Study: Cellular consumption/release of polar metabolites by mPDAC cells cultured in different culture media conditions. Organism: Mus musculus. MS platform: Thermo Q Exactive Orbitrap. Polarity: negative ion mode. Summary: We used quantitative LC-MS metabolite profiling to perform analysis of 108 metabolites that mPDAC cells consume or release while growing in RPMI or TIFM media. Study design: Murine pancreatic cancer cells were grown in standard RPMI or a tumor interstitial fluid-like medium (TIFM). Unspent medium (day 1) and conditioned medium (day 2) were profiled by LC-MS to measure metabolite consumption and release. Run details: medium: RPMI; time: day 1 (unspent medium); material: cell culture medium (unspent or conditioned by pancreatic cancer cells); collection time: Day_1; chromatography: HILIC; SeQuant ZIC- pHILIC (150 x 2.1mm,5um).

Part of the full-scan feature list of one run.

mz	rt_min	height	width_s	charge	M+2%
523.371	9.87	4.5e4	35	-	-
123.990	9.87	3.5e4	12	-	-
98.809	9.87	3.4e4	19	-	-
227.529	9.87	2.9e4	29	-	-
104.004	9.87	2.6e4	37	-	-
74.212	9.87	2.0e4	19	-	-
115.004	9.89	9.2e4	21	-	-
201.073	9.89	5.0e4	9	-	-
98.025	9.89	4.9e4	28	-	-
195.053	9.89	4.6e4	12	-	-
289.066	9.89	3.6e4	14	-	-
216.295	9.89	3.5e4	41	-	-
284.270	9.89	3.2e4	7	-	-
541.273	9.89	3.0e4	11	-	-
119.312	9.89	2.9e4	22	-	-
102.876	9.89	2.7e4	18	-	-
176.458	9.89	2.6e4	12	-	-
293.101	9.91	1.4e5	14	-	-
445.066	9.91	8.2e4	9	-	-
127.000	9.91	5.2e4	9	-	-
553.847	9.91	4.8e4	5	-	-
177.042	9.91	4.6e4	46	-	-
306.073	9.91	3.5e4	18	-	-
127.007	9.93	2.0e5	9	-	-
138.971	9.93	9.0e4	116	-	-
85.013	9.93	8.8e4	56	-	-
278.099	9.93	7.1e4	9	-	-
119.018	9.93	5.0e4	12	-	-
829.249	9.93	4.7e4	9	-	-
112.041	9.93	4.6e4	45	-	-
167.255	9.93	4.5e4	11	-	-
127.003	9.93	4.2e4	13	-	-
90.031	9.93	2.4e4	17	-	-
90.446	9.93	2.2e4	12	-	-
88.799	9.93	2.1e4	14	-	-
178.073	9.95	2.3e5	22	-	-
126.009	9.95	2.1e5	17	-	-
79.958	9.95	1.9e5	8	-	-
277.117	9.95	1.2e5	11	-	-
126.015	9.95	9.2e4	8	-	-
427.015	9.95	9.1e4	12	-	-
511.069	9.95	6.8e4	11	-	-
638.095	9.95	6.2e4	18	-	-
114.057	9.95	6.0e4	34	-	-
121.030	9.95	5.5e4	14	-	-
142.052	9.95	4.7e4	23	-	-
411.051	9.95	4.0e4	11	-	-
489.028	9.95	3.7e4	6	-	-
212.052	9.95	3.4e4	12	-	-
159.466	9.95	3.2e4	12	-	-
85.241	9.95	2.4e4	13	-	-
405.033	9.97	8.0e4	13	-	-
257.027	9.97	7.0e4	12	-	-
167.005	9.97	6.9e4	17	-	-
394.109	9.97	6.8e4	12	-	-
555.034	9.97	5.0e4	11	-	-
533.051	9.97	4.9e4	9	-	-
112.132	9.97	2.6e4	6	-	-
99.009	9.97	2.5e4	21	-	-
469.732	9.97	2.3e4	18	-	-
299.100	9.99	5.2e4	19	-	-
317.132	9.99	4.1e4	19	-	-
421.120	9.99	4.0e4	9	-	-
384.519	9.99	2.4e4	12	-	-
687.962	9.99	2.1e4	7	-	-
81.197	9.99	1.7e4	7	-	-
114.020	10.00	2.1e5	13	-	-
127.008	10.00	1.9e5	15	-	-
313.097	10.00	7.9e4	17	-	-
132.044	10.00	7.2e4	13	-	-
275.120	10.00	3.5e4	17	-	-
267.113	10.00	3.0e4	11	-	-
250.852	10.00	2.9e4	9	-	-
329.059	10.00	2.0e4	6	-	-
127.016	10.02	1.3e5	12	-	-
259.066	10.02	1.1e5	9	-	-
180.118	10.02	5.2e4	9	-	-
127.025	10.02	4.8e4	15	-	-
176.058	10.02	4.1e4	17	-	-
117.050	10.02	3.8e4	11	-	-
553.809	10.02	3.7e4	8	-	-
335.023	10.02	3.7e4	7	-	-
449.101	10.02	2.5e4	9	-	-
128.998	10.02	2.5e4	17	-	-
178.468	10.02	1.9e4	7	-	-
153.029	10.04	6.2e4	15	-	-
126.998	10.04	6.1e4	5	-	-
279.009	10.04	5.5e4	13	-	-
323.101	10.04	5.2e4	5	-	-
263.101	10.04	4.4e4	7	-	-
210.995	10.04	3.5e4	17	-	-
127.022	10.04	3.1e4	7	-	-
324.154	10.04	3.0e4	17	-	-
97.583	10.04	1.9e4	6	-	-
92.483	10.04	1.9e4	6	-	-
170.058	10.04	1.8e4	11	-	-
82.030	10.06	1.8e5	47	-	-
281.048	10.06	1.0e5	15	-	-
309.073	10.06	7.8e4	21	-	-
132.924	10.06	7.0e4	17	-	-
177.071	10.06	5.4e4	9	-	-
166.063	10.06	5.4e4	12	-	-
199.002	10.06	3.8e4	41	-	-
256.238	10.06	3.7e4	22	-	-
431.050	10.06	3.7e4	9	-	-
131.055	10.06	3.5e4	14	-	-
866.864	10.06	2.9e4	12	-	-
159.067	10.06	2.7e4	15	-	-
143.109	10.06	2.5e4	25	-	-
145.052	10.08	7.2e4	17	-	-
197.086	10.08	6.5e4	10	-	-
315.125	10.08	6.1e4	14	-	-
95.026	10.08	4.6e4	18	-	-
163.036	10.08	4.5e4	15	-	-
123.057	10.08	4.0e4	43	-	-
385.055	10.08	3.6e4	20	-	-
116.026	10.08	3.2e4	14	-	-
375.146	10.08	3.1e4	7	-	-
307.010	10.08	3.0e4	19	-	-
227.131	10.08	2.2e4	18	-	-
90.019	10.08	2.1e4	14	-	-
116.961	10.08	1.9e4	15	-	-
185.219	10.08	1.9e4	11	-	-
829.239	10.08	1.7e4	12	-	-
301.978	10.10	1.6e5	12	1	-
302.975	10.10	1.5e5	15	-	-
150.088	10.10	8.2e4	8	-	-
260.982	10.10	7.4e4	17	-	-
124.041	10.10	5.8e4	62	-	-
347.131	10.10	2.9e4	10	-	-
317.047	10.10	2.5e4	6	-	-
248.074	10.10	2.4e4	13	-	-
586.752	10.10	1.9e4	7	-	-
258.984	10.12	7.7e4	18	-	-
188.058	10.12	6.1e4	15	-	-
306.013	10.12	6.0e4	10	-	-
309.027	10.12	2.5e4	12	-	-
81.046	10.12	2.4e4	21	-	-
157.125	10.12	2.3e4	18	-	-
284.269	10.12	2.1e4	10	-	-
86.044	10.12	1.8e4	17	-	-
73.700	10.12	1.8e4	8	-	-
378.957	10.14	1.9e5	11	1	13
116.929	10.14	1.3e5	18	-	-
369.048	10.14	5.0e4	11	-	-
234.923	10.14	4.3e4	14	-	-
317.003	10.14	3.2e4	8	-	-
257.035	10.14	2.6e4	8	-	-
209.936	10.16	1.1e5	13	-	-
310.904	10.16	8.3e4	12	1	-
313.933	10.16	7.2e4	18	-	-
233.926	10.16	6.8e4	13	-	-
382.992	10.16	5.3e4	10	-	-
174.963	10.16	4.5e4	15	-	-
324.046	10.16	4.0e4	17	-	-
277.966	10.16	3.0e4	11	-	-
166.959	10.16	2.7e4	18	-	-
235.033	10.16	2.3e4	7	-	-
287.913	10.16	2.3e4	11	-	-
196.905	10.16	2.3e4	11	-	-
286.914	10.18	1.4e5	13	-	-
270.105	10.18	1.3e5	14	-	-
288.911	10.18	6.2e4	14	-	-
397.007	10.18	3.9e4	13	-	-
86.025	10.18	3.3e4	23	-	-
207.038	10.18	3.2e4	10	-	-
292.894	10.18	3.2e4	11	-	-
181.046	10.18	2.5e4	12	-	-
553.853	10.18	2.3e4	7	-	-
192.913	10.18	1.9e4	13	-	-
334.128	10.18	1.7e4	8	-	-
406.905	10.18	1.7e4	14	-	-
96.973	10.20	5.2e4	6	-	-
106.041	10.20	4.1e4	14	-	-
237.952	10.20	3.0e4	14	-	-
155.948	10.20	2.6e4	11	-	-
201.040	10.20	2.2e4	6	-	-
145.015	10.20	1.7e4	7	-	-
159.031	10.22	6.3e4	41	-	-
115.004	10.22	5.5e4	21	-	-
160.063	10.22	5.3e4	44	-	-
236.955	10.22	4.9e4	14	-	-
138.060	10.22	4.5e4	11	-	-
284.140	10.22	4.5e4	11	-	-
189.078	10.22	3.3e4	38	-	-
122.968	10.22	3.1e4	15	-	-
140.920	10.22	2.7e4	18	-	-
257.048	10.22	2.6e4	5	-	-
265.085	10.22	2.5e4	10	-	-
188.941	10.22	2.5e4	8	-	-
99.046	10.22	2.0e4	12	-	-
225.111	10.24	5.3e4	11	-	-
169.100	10.24	4.7e4	80	-	-
211.933	10.24	4.6e4	12	-	-
272.088	10.24	3.0e4	6	-	-
187.063	10.24	2.9e4	32	-	-
275.098	10.24	2.7e4	7	-	-
129.028	10.24	2.4e4	6	-	-
254.037	10.24	2.1e4	7	-	-
282.012	10.26	1.7e5	7	1	-
279.002	10.26	1.5e5	10	-	-
358.991	10.26	1.3e5	8	-	-
355.981	10.26	1.3e5	8	1	-
279.999	10.26	1.2e5	10	-	-
234.072	10.26	7.1e4	7	-	-
293.131	10.26	5.7e4	8	-	-
185.024	10.26	4.6e4	10	-	-
237.082	10.26	4.0e4	6	-	-
175.063	10.26	3.0e4	38	-	-
341.112	10.26	2.5e4	13	-	-
108.053	10.26	2.3e4	6	-	-
316.112	10.28	1.7e5	13	-	-
219.067	10.28	1.6e5	13	-	-
283.010	10.28	1.2e5	8	-	-
249.999	10.28	9.9e4	12	-	-
208.085	10.28	8.0e4	17	-	-
237.007	10.28	7.6e4	7	-	-
203.035	10.28	6.2e4	8	-	-
290.139	10.28	5.8e4	13	-	-
280.008	10.28	5.8e4	10	-	-
290.121	10.28	5.4e4	8	-	-
109.050	10.28	4.2e4	7	-	-
103.004	10.28	2.4e4	14	-	-
130.958	10.28	2.3e4	19	-	-
199.956	10.28	2.1e4	19	-	-
285.989	10.28	1.9e4	6	-	-
150.024	10.30	2.0e5	7	-	-
256.097	10.30	6.5e4	11	-	-
188.094	10.30	6.1e4	11	-	-
144.068	10.30	5.8e4	61	-	-
334.101	10.30	5.6e4	14	-	-
291.051	10.30	5.3e4	8	-	-
182.014	10.30	4.3e4	12	-	-
172.021	10.30	4.1e4	8	-	-
135.031	10.30	3.9e4	24	-	-
411.093	10.30	3.3e4	14	-	-
288.999	10.30	3.0e4	9	-	-
523.379	10.30	3.0e4	8	-	-
108.043	10.30	2.9e4	11	-	-
147.039	10.30	2.9e4	12	-	-
423.940	10.30	2.7e4	10	-	-
340.979	10.30	2.7e4	7	-	-
200.025	10.32	6.1e4	8	-	-
335.024	10.32	4.8e4	9	-	-
354.083	10.32	4.4e4	8	-	-
301.056	10.32	4.2e4	9	-	-
135.946	10.32	3.6e4	23	-	-
123.990	10.32	3.2e4	20	-	-
137.988	10.32	3.1e4	15	-	-
276.714	10.32	3.0e4	5	-	-
184.969	10.32	2.4e4	19	-	-
165.060	10.32	2.2e4	12	-	-
188.964	10.34	7.3e4	9	-	-
381.102	10.34	6.7e4	12	-	-
184.063	10.34	4.0e4	108	-	-
281.099	10.34	3.6e4	6	-	-
469.731	10.34	3.4e4	9	-	-
98.813	10.34	2.5e4	15	-	-
271.369	10.34	2.2e4	7	-	-
541.272	10.34	2.1e4	14	-	-
201.636	10.34	1.9e4	9	-	-
81.553	10.34	1.8e4	12	-	-
317.098	10.36	1.7e5	13	-	-
327.027	10.36	1.2e5	14	-	-
151.074	10.36	9.5e4	12	-	-
78.960	10.36	8.3e4	11	-	-
397.991	10.36	5.8e4	12	-	-
152.068	10.36	5.7e4	14	-	-
159.519	10.36	4.1e4	8	-	-
117.436	10.36	2.6e4	28	-	-
106.070	10.38	1.9e5	12	-	-
326.112	10.38	1.4e5	11	-	-
470.177	10.38	8.7e4	8	-	-
263.057	10.38	8.6e4	9	-	-
226.095	10.38	7.9e4	12	-	-
266.942	10.38	7.9e4	11	-	-
369.081	10.38	6.7e4	9	-	-
324.027	10.38	6.3e4	14	-	-
147.044	10.38	5.8e4	13	-	-
191.058	10.38	4.3e4	13	-	-
250.078	10.38	4.2e4	8	-	-
78.036	10.38	4.0e4	11	-	-
307.118	10.38	3.3e4	11	-	-
523.370	10.38	3.3e4	7	-	-
149.316	10.38	3.2e4	13	-	-
436.947	10.38	3.2e4	13	-	-
152.924	10.38	3.0e4	12	-	-
162.539	10.38	2.8e4	30	-	-
504.182	10.38	2.7e4	11	-	-
98.796	10.38	2.6e4	14	-	-
156.344	10.38	2.6e4	9	-	-
87.046	10.38	2.5e4	35	-	-
113.226	10.38	2.3e4	21	-	-
85.184	10.38	2.3e4	14	-	-
133.802	10.38	2.1e4	12	-	-
115.603	10.38	2.1e4	12	-	-
97.989	10.38	2.0e4	13	-	-
86.044	10.38	1.9e4	6	-	-
149.057	10.40	1.1e5	14	-	-
102.057	10.40	1.1e5	17	-	-
342.082	10.40	8.6e4	11	-	-
521.151	10.40	5.1e4	8	-	-
301.065	10.40	3.3e4	14	-	-
250.852	10.40	3.3e4	18	-	-
279.083	10.40	3.2e4	12	-	-
255.038	10.40	3.1e4	9	-	-
350.364	10.40	3.0e4	27	-	-
384.521	10.40	2.9e4	22	-	-
324.114	10.40	2.9e4	7	-	-
224.271	10.40	2.9e4	7	-	-
216.295	10.40	2.8e4	32	-	-
158.588	10.40	2.7e4	11	-	-
360.119	10.40	2.6e4	11	-	-
97.521	10.40	2.5e4	26	-	-
108.137	10.40	2.4e4	32	-	-
189.042	10.40	2.3e4	24	-	-
103.898	10.40	2.1e4	8	-	-
89.206	10.40	2.1e4	29	-	-
484.931	10.40	2.0e4	18	-	-
75.477	10.40	1.9e4	12	-	-
102.876	10.40	1.9e4	21	-	-
74.213	10.40	1.7e4	20	-	-
152.061	10.42	2.2e5	13	-	-
320.100	10.42	1.8e5	11	-	-
298.118	10.42	1.7e5	7	-	-
347.099	10.42	1.7e5	11	-	-
326.030	10.42	1.7e5	13	-	-
159.522	10.42	8.6e4	14	-	-
332.181	10.42	6.4e4	8	-	-
494.153	10.42	5.8e4	6	-	-
553.815	10.42	5.4e4	7	-	-
186.042	10.42	4.8e4	13	-	-
662.404	10.42	4.2e4	21	-	-
753.662	10.42	3.8e4	9	-	-
184.704	10.42	3.1e4	33	-	-
586.765	10.42	3.0e4	28	-	-
145.016	10.42	2.9e4	12	-	-
188.453	10.42	2.9e4	8	-	-
211.733	10.42	2.7e4	24	-	-
85.200	10.42	2.6e4	15	-	-
79.105	10.42	2.6e4	17	-	-
312.354	10.42	2.5e4	32	-	-
119.313	10.42	2.4e4	19	-	-
98.785	10.42	2.4e4	9	-	-
271.321	10.42	2.4e4	19	-	-
315.083	10.42	2.3e4	7	-	-
121.884	10.42	2.3e4	18	-	-
82.637	10.42	2.1e4	8	-	-
88.799	10.42	2.1e4	28	-	-
74.843	10.42	2.1e4	18	-	-
141.648	10.42	2.0e4	8	-	-
151.044	10.44	1.5e5	7	-	-
267.013	10.44	8.1e4	11	-	-
168.029	10.44	7.4e4	14	-	-
191.021	10.44	7.1e4	34	-	-
499.170	10.44	5.1e4	8	-	-
321.013	10.44	4.9e4	13	-	-
411.495	10.44	2.8e4	20	-	-
98.798	10.44	2.4e4	8	-	-
115.949	10.44	2.3e4	8	-	-
90.031	10.44	1.8e4	19	-	-
165.051	10.46	1.7e5	14	-	-
151.081	10.46	1.4e5	9	-	-
193.046	10.46	1.4e5	12	-	-
250.989	10.46	4.8e4	6	-	-
516.135	10.46	3.7e4	8	-	-
384.998	10.46	3.2e4	13	-	-
258.984	10.46	2.8e4	8	-	-
109.794	10.46	2.6e4	39	-	-
165.602	10.46	2.3e4	33	-	-
104.413	10.46	2.0e4	38	-	-
74.197	10.46	1.9e4	9	-	-
269.129	10.48	1.7e5	12	-	-
256.022	10.48	9.4e4	12	-	-
154.052	10.48	8.5e4	11	-	-
334.000	10.48	5.8e4	15	-	-
196.054	10.48	4.2e4	9	-	-
255.026	10.48	2.8e4	11	-	-
83.014	10.48	2.7e4	8	-	-
115.937	10.48	2.0e4	8	-	-
193.066	10.50	1.6e5	13	-	-
255.068	10.50	6.8e4	12	-	-
213.039	10.50	4.2e4	15	-	-
236.079	10.50	3.8e4	9	-	-
315.044	10.50	3.1e4	5	-	-
469.735	10.50	2.7e4	37	-	-
71.795	10.50	2.0e4	30	-	-
184.969	10.50	1.9e4	7	-	-
118.034	10.52	8.2e4	5	-	-
306.084	10.52	5.4e4	7	-	-
305.081	10.52	3.9e4	7	-	-
332.080	10.52	3.2e4	9	-	-
89.044	10.52	2.4e4	12	-	-
130.846	10.52	1.9e4	20	-	-
136.028	10.54	1.9e5	6	-	-
310.098	10.54	1.5e5	7	-	-
288.116	10.54	6.5e4	11	-	-
116.036	10.54	3.7e4	34	-	-
242.963	10.54	3.1e4	74	-	-
116.072	10.54	2.9e4	15	-	-
